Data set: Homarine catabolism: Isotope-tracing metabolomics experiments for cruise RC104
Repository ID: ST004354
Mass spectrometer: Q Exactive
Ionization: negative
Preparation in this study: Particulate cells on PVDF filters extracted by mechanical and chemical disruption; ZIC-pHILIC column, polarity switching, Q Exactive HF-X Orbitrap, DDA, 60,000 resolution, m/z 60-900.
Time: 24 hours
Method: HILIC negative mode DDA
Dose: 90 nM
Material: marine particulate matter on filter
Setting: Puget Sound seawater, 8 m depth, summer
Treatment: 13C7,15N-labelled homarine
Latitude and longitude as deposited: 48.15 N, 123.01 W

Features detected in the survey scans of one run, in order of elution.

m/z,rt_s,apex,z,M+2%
229.0729,1394,1.8e4,-,-
131.0604,1394,1.4e4,-,-
261.8912,1396,2.3e4,-,-
174.0301,1396,2.1e4,-,-
382.8170,1396,1.5e4,-,-
61.0020,1396,1.5e4,-,-
274.8809,1397,2.4e4,-,-
149.9617,1397,2.0e4,-,-
161.0348,1397,1.9e4,-,-
101.9820,1397,1.4e4,-,-
94.9630,1398,5.5e4,-,-
134.9601,1398,4.0e4,-,-
285.8782,1398,4.0e4,-,-
238.9073,1398,2.6e4,-,-
119.0432,1398,1.8e4,-,-
244.9033,1399,4.7e4,-,-
154.9589,1399,3.1e4,-,-
107.0602,1399,2.9e4,-,-
204.0521,1399,2.3e4,-,-
206.0567,1399,2.2e4,-,-
208.9407,1399,2.0e4,-,-
172.0701,1399,1.9e4,-,-
347.8592,1399,1.8e4,-,-
117.0284,1401,1.5e4,-,-
282.8697,1402,3.8e4,-,-
132.9832,1402,2.7e4,-,-
92.9661,1402,1.8e4,-,-
160.9534,1402,1.7e4,-,-
80.0003,1403,2.5e4,-,-
334.8803,1403,2.3e4,-,-
344.8509,1403,1.9e4,-,-
186.0413,1403,1.5e4,-,-
61.0044,1404,1.7e4,-,-
212.1316,1406,3.4e4,-,-
346.8771,1406,2.8e4,-,-
212.1231,1407,1.7e4,-,-
161.0824,1408,6.1e4,-,-
264.8997,1408,3.8e4,-,-
150.0492,1408,2.6e4,-,-
170.0464,1408,1.8e4,-,-
186.0514,1409,2.6e4,-,-
61.0032,1409,2.5e4,-,-
247.0834,1409,2.4e4,-,-
94.0115,1409,1.6e4,-,-
156.0558,1410,4.3e4,-,-
243.0997,1410,3.1e4,-,-
183.0669,1410,2.8e4,-,-
240.0889,1410,1.9e4,-,-
161.0541,1410,1.9e4,-,-
178.0250,1412,2.6e4,-,-
179.0931,1412,2.3e4,-,-
242.1045,1412,1.8e4,-,-
235.9042,1413,5.8e4,-,-
77.0132,1413,2.7e4,-,-
201.0413,1413,2.1e4,-,-
255.0998,1413,2.1e4,-,-
211.0732,1413,2.0e4,-,-
169.0247,1413,1.9e4,-,-
143.0452,1414,8.3e4,-,-
159.0401,1414,3.3e4,-,-
101.9820,1414,2.5e4,-,-
202.9179,1414,2.3e4,-,-
117.0292,1414,2.2e4,-,-
61.0163,1415,3.7e4,-,-
305.8743,1415,2.7e4,-,-
229.0840,1415,2.5e4,-,-
188.0652,1415,2.4e4,-,-
156.9074,1415,2.2e4,-,-
129.0658,1415,2.0e4,-,-
188.0821,1415,1.8e4,-,-
212.0179,1416,3.3e4,-,-
210.0779,1416,3.2e4,-,-
194.0678,1416,2.8e4,-,-
186.0666,1416,2.5e4,-,-
362.8549,1416,2.4e4,-,-
152.0343,1416,2.3e4,-,-
61.0257,1416,2.3e4,-,-
124.0028,1416,2.0e4,-,-
61.0361,1418,5.8e4,-,-
388.8341,1418,3.8e4,-,-
297.8855,1418,3.1e4,-,-
277.8894,1418,2.4e4,-,-
116.9583,1419,3.2e4,-,-
132.0305,1419,2.4e4,-,-
157.0107,1419,2.2e4,-,-
196.0624,1419,2.1e4,-,-
158.0545,1419,1.9e4,-,-
98.9656,1420,8.3e4,-,-
119.0432,1420,2.7e4,-,-
94.0115,1420,2.2e4,-,-
61.9981,1421,4.0e4,-,-
158.0715,1421,3.4e4,-,-
280.8978,1421,2.7e4,-,-
217.0839,1421,1.8e4,-,-
186.0778,1422,7.6e4,-,-
255.9006,1422,6.1e4,-,-
149.0823,1422,4.2e4,-,-
137.0710,1422,3.5e4,-,-
117.0291,1422,3.3e4,-,-
190.0808,1422,3.1e4,-,-
